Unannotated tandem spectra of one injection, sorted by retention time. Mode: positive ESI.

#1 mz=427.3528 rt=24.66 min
112.0749;999|113.0779;32|129.0952;62|130.0837;77|268.1554;33|285.2625;47|292.0555;35|307.1618;34|320.1932;35|324.3220;213|343.1221;56|350.3273;34|362.2788;71|368.3340;42|371.8488;30|385.3366;42|386.3488;47|409.1631;36|409.3394;340|410.3246;56|415.2438;32|422.0329;32|425.2560;47

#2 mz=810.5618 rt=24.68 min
91.0473;46|121.0586;61|133.0830;48|281.0967;127|282.1010;79|291.2325;235|307.2681;65|367.1407;91|368.1240;50|369.1080;52|371.1303;56|409.2413;59|432.3496;52|433.2696;50|447.1740;68|449.3282;95|454.2364;51|455.4323;56|460.2727;52|527.3036;47|539.2123;59|599.4000;56|671.5112;49|793.5121;63|794.5309;326|795.5151;94|801.2148;52|810.5582;999

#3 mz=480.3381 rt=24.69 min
100.0834;350|109.0947;999|114.0846;425|117.0907;375|121.0948;633|133.0814;433|273.2049;441|286.1613;383|291.2383;466|315.1257;358|321.2651;358|339.2719;850|342.2193;450|343.1394;525|347.2505;358|353.2175;400|356.3111;583|384.1516;358|393.2605;400|397.2523;358|425.2738;408|427.3032;658|444.3443;733|445.3650;450|461.2715;366|462.2222;691|463.0791;358|478.2419;458

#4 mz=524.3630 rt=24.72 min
91.0501;353|93.0669;233|105.0667;236|121.0640;341|131.0665;195|133.0838;126|265.1638;94|271.2128;97|273.2009;121|283.1702;117|291.2317;999|292.2320;120|309.1970;175|317.2427;108|327.1886;136|335.2536;160|341.2574;96|353.2101;130|368.1826;89|377.2029;120|397.2527;108|429.2336;87|451.2203;96|490.2796;93|495.2336;97|503.3040;175|511.3698;87|522.4480;115

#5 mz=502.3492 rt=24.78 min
91.0492;286|103.0609;213|104.0587;107|107.0609;117|117.0628;133|119.0891;90|121.0639;594|131.0718;126|133.0889;325|271.1490;124|283.1698;220|291.2281;999|292.2349;470|309.1856;123|314.2334;116|317.2340;116|323.1744;145|327.1945;124|334.2158;100|335.2486;335|353.2187;136|359.2203;92|385.2325;133|433.2798;92|441.2676;175|459.2814;140|500.2567;138|500.3950;109

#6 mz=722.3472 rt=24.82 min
155.0737;173|281.1029;433|295.1192;162|327.1467;333|341.1634;185|345.1519;999|367.1361;376|385.1499;242|411.2281;153|412.3187;197|427.1964;259|431.1862;612|432.1794;191|449.2023;202|449.3580;166|453.1677;211|499.2178;177|517.2261;293|531.2396;171|535.2473;194|536.2299;166|599.2649;233|603.2640;345|617.2717;183|705.4728;920|706.4749;722|707.4568;271|720.5577;154

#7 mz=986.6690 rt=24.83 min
107.0758;81|133.0803;118|135.1143;55|147.1044;43|247.2209;60|287.1417;50|287.7384;52|291.2303;330|292.2392;130|354.1447;44|439.7765;41|449.3308;48|453.1967;43|454.2454;44|457.1733;50|480.3840;65|489.1640;43|545.1422;54|590.0388;43|601.1492;63|601.4069;104|601.6879;45|694.2220;44|766.3088;44|822.7650;42|878.4399;43|969.6238;68|986.6745;999

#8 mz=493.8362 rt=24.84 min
105.0624;199|107.0445;190|120.0865;234|121.0637;177|130.0428;999|131.0703;238|285.1201;208|288.0646;251|291.2322;281|292.2329;199|307.2563;653|309.2666;212|313.2348;169|315.1897;415|316.1427;173|327.1960;164|353.3242;199|356.2871;316|358.2499;177|363.1400;199|430.1019;199|433.2029;272|442.1997;221|452.1626;459|453.1873;169|459.9437;182|491.3153;303|492.2379;229

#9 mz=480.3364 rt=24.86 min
91.0510;101|103.0489;106|105.0653;336|107.0508;107|119.0775;235|121.0665;259|133.0923;75|273.2081;82|283.1804;152|285.2495;65|291.2277;999|292.2352;271|299.2047;89|301.1436;85|309.1937;86|317.2393;100|320.1528;71|336.1271;87|341.3052;905|342.3082;74|343.1286;225|353.2140;97|379.2725;87|387.2332;76|397.2258;100|408.2992;76|476.2887;90|478.2663;95

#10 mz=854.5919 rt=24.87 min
127.0653;283|194.9845;256|291.2354;519|297.1153;335|336.2609;401|341.3088;592|392.9435;289|411.2682;283|442.2533;296|452.1870;283|488.7570;276|505.0356;315|570.1899;250|586.2046;263|586.6464;296|593.3006;250|608.4217;250|610.5070;283|632.3967;269|673.1517;315|700.7227;296|756.8755;348|759.6323;283|810.5682;269|824.3370;269|837.5391;723|838.5742;999|839.5585;552

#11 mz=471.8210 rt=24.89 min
93.0630;612|101.0712;494|102.0503;462|117.0636;472|133.0717;730|266.8652;644|273.2054;462|285.2367;548|297.0722;644|298.2182;408|301.1378;644|302.2829;451|305.8911;419|313.1383;408|329.2000;527|333.2606;419|381.1777;612|385.3180;440|388.2368;795|395.3197;527|401.2596;451|410.2798;537|449.1098;419|452.3059;602|454.2796;408|469.1440;419|469.2925;612|470.2548;999

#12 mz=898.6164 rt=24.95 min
89.0621;303|121.0652;708|133.0848;220|134.0885;309|137.0528;238|163.1500;232|289.2665;274|292.1665;232|295.1558;232|307.1856;297|313.2310;256|323.1862;262|345.1288;452|364.2579;220|401.2570;232|487.3013;226|512.2338;250|532.1597;244|542.1603;238|564.0787;285|658.4171;303|709.2221;274|792.3735;244|813.3739;250|880.4396;333|882.5868;363|883.5698;999|884.5731;434

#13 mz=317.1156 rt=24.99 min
106.0587;646|119.0818;881|123.0721;764|129.1611;490|149.1067;999|257.0727;783|258.1898;921|283.1756;744|284.0812;666

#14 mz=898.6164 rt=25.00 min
89.0551;244|121.0573;205|133.0877;445|147.1383;191|149.0930;234|271.0233;196|274.2806;205|291.2307;717|292.2286;894|298.1682;282|313.2651;191|335.2664;182|339.3327;268|344.1230;282|353.1504;182|361.2654;205|383.1853;220|384.1819;191|397.2448;196|448.1475;196|485.3446;186|581.3584;191|881.5521;196|882.5936;999|882.8021;196|883.5757;731|884.5567;598|898.6076;205

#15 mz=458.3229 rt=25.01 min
93.0649;160|101.0651;77|103.0560;100|105.0736;92|107.0419;168|119.0794;237|121.0641;344|131.0829;99|133.0854;402|165.0917;81|272.2231;72|285.2397;232|291.2331;999|292.2437;115|301.1451;182|309.1800;125|315.1761;214|317.2248;146|323.2035;67|333.2456;88|335.2476;140|341.1973;117|353.2188;125|415.2421;128|439.3369;85|442.3214;68|456.3139;83|456.4903;78

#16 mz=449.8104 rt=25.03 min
89.0375;36|103.0502;36|107.0546;54|109.0712;42|111.0144;66|111.1212;43|113.0531;36|120.0450;36|130.1465;46|151.0323;44|224.2219;39|251.1578;54|257.0832;50|263.1527;37|276.1952;37|292.0486;39|294.0582;35|302.2258;76|307.2502;73|342.1498;41|366.1094;34|392.3409;45|399.1093;42|431.2446;999|432.2451;114|432.3598;40|433.2529;78|447.3003;65

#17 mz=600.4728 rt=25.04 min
301.1430;226|301.2681;127|302.2669;56|323.2221;40|327.1891;54|343.1473;35|371.2355;50|383.2202;56|385.1718;37|415.2517;247|416.2460;44|539.4166;47|540.4005;37|583.4390;999|584.4484;339|585.4574;134|600.4658;861

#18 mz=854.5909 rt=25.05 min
111.1156;61|121.0645;184|122.0638;76|133.0827;207|147.0774;129|291.2321;365|292.2266;151|310.2066;59|311.2039;87|317.2707;86|318.2452;64|335.2498;151|336.2610;136|354.2813;72|449.3368;77|452.2375;77|456.2442;57|497.3029;115|498.3026;67|587.7672;72|706.4899;55|712.4260;82|772.5206;58|837.5444;129|838.5590;999|839.5562;371|840.5527;123|851.9862;61

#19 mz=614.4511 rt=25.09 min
95.0799;109|146.0684;48|271.2209;159|291.2586;88|301.1352;224|317.1046;67|327.1916;75|333.2091;47|335.1393;58|335.2546;84|339.2728;69|345.2137;49|347.1541;51|359.1005;67|359.2755;175|403.3065;52|405.2057;48|415.2466;77|415.9434;61|417.3366;93|442.1879;53|465.3510;72|561.4332;50|597.4172;695|597.6143;54|598.4205;362|612.3597;79|614.4454;999

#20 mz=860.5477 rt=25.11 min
285.2465;210|289.0376;201|324.7847;290|340.1508;174|370.2069;174|385.1537;205|394.1438;205|406.2524;192|436.2688;156|449.3206;999|450.3226;201|451.3539;156|494.8684;174|494.9974;165|496.2457;192|522.7978;232|539.3796;183|544.0455;183|564.2029;187|573.0734;250|584.3685;187|594.2071;178|726.0458;210|797.3303;165|844.2245;165|844.4377;170|845.8494;161|847.5847;299

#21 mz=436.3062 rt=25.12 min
89.0559;93|91.0494;88|95.0814;76|103.0503;284|105.0651;71|119.0787;93|120.0414;258|121.0621;269|134.0984;71|262.1977;170|265.1336;72|272.2239;72|273.1466;90|274.1423;81|279.1460;103|291.2255;417|293.1471;74|301.1425;999|302.1297;222|342.1748;84|353.1435;77|385.2212;86|394.2916;77|396.1934;72|400.2911;193|418.2944;453|419.3143;176|434.2691;110

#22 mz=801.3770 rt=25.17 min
155.0729;256|281.0964;832|299.1120;201|327.1403;552|345.1552;859|346.1553;226|363.1663;217|367.1364;928|368.1397;146|385.1510;162|413.1718;204|431.1927;584|432.1883;262|449.2054;154|453.1726;999|454.1790;171|471.1764;191|499.2135;319|517.2271;239|518.2260;203|539.2090;435|557.2219;224|603.2602;191|625.2500;368|643.2584;136|689.3051;167|690.2909;157|711.2806;323

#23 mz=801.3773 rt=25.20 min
155.0719;283|277.1202;114|281.0981;792|299.1061;98|327.1398;317|345.1565;662|346.1587;177|363.1647;145|367.1374;999|368.1386;176|385.1475;199|413.1825;290|431.1891;525|432.1861;162|449.2004;102|453.1690;728|471.1812;250|499.2117;186|517.2274;271|518.2293;112|539.2076;463|557.2162;131|603.2612;259|625.2463;239|626.2447;108|689.3046;178|707.3111;98|711.2724;155

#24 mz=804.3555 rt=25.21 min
155.0705;71|281.1003;888|282.1104;83|283.0963;66|299.1119;75|345.1547;70|346.1785;35|367.1346;999|368.1434;175|369.1487;69|385.1603;47|387.1534;46|431.1890;42|453.1753;621|454.1728;243|471.1757;50|539.2047;294|540.1996;133|557.2230;92|625.2498;130|626.2510;84|645.2528;41|711.2828;122|712.2865;44|729.2820;40|788.5031;75|797.3275;90|798.3209;40

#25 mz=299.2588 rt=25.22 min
91.0490;934|95.0656;476|97.0112;84|103.0503;420|105.0662;737|111.1162;345|140.0546;457|167.0592;317|198.0133;224|245.0972;355|278.9124;93|282.1425;355|285.1816;187|297.2308;999

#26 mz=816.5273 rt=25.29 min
283.3153;671|285.2350;940|288.1452;701|327.2340;835|329.0328;581|332.1276;611|333.2686;716|340.1177;641|391.1908;596|396.1278;626|423.3188;880|436.2003;626|464.2344;656|466.2522;716|477.2075;701|490.2387;596|538.0527;790|546.9246;611|551.1121;626|551.5009;701|558.2090;641|649.1749;581|673.4746;641|683.4501;999|701.2914;596|734.0839;611|801.5351;701|803.5513;910

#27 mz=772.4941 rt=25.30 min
101.0545;38|109.1040;9|117.0864;9|184.0670;9|271.2120;9|311.1332;11|332.1082;8|370.1686;8|401.2092;9|419.0110;9|435.2079;12|493.2344;8|503.1100;13|508.2703;8|539.4094;18|566.2457;8|627.2639;8|633.3698;13|659.2294;8|685.3656;23|686.3898;17|687.4104;34|693.5724;8|701.3702;12|710.3682;8|759.5490;14|768.3009;11|772.4855;999

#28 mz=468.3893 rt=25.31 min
133.0854;72|283.1750;299|284.1806;32|285.2350;36|299.2575;999|300.2672;52|451.3590;392|452.3569;75|453.3556;36|468.3882;32

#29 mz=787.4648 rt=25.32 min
133.0869;13|198.9662;15|292.0577;14|317.0904;15|333.1446;16|336.3033;14|338.2857;13|381.1450;14|390.2939;14|423.2820;15|451.3710;13|474.9969;16|480.2929;14|487.2784;32|493.2500;31|511.1126;19|515.2425;37|542.1912;19|543.2955;13|549.1346;14|580.2815;15|651.2266;14|674.2418;16|729.1239;16|744.4390;14|770.4983;16|771.5402;14|787.4550;999

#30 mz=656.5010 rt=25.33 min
103.0820;103|109.0636;91|115.0705;289|130.0438;108|157.1141;125|177.1015;99|257.1221;108|269.0869;121|273.2469;138|291.2159;84|309.2286;194|331.2307;157|343.1330;211|355.2719;97|367.2673;211|380.2963;95|389.2758;88|397.2446;114|425.3146;146|441.2457;86|443.3208;88|445.0944;86|459.3177;125|515.2222;155|543.1943;86|639.4611;999|640.4627;424|654.4113;226

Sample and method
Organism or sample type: Bacteria (unidentified marine isolate)
Instrument: micrOTOF-Q II
Sample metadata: medium: A1 liquid medium; extract: ethyl acetate; material: bacterial culture extract; insecticidal activity class: B; method: C18 reverse phase, ESI positive, micrOTOF-Q II
Dataset: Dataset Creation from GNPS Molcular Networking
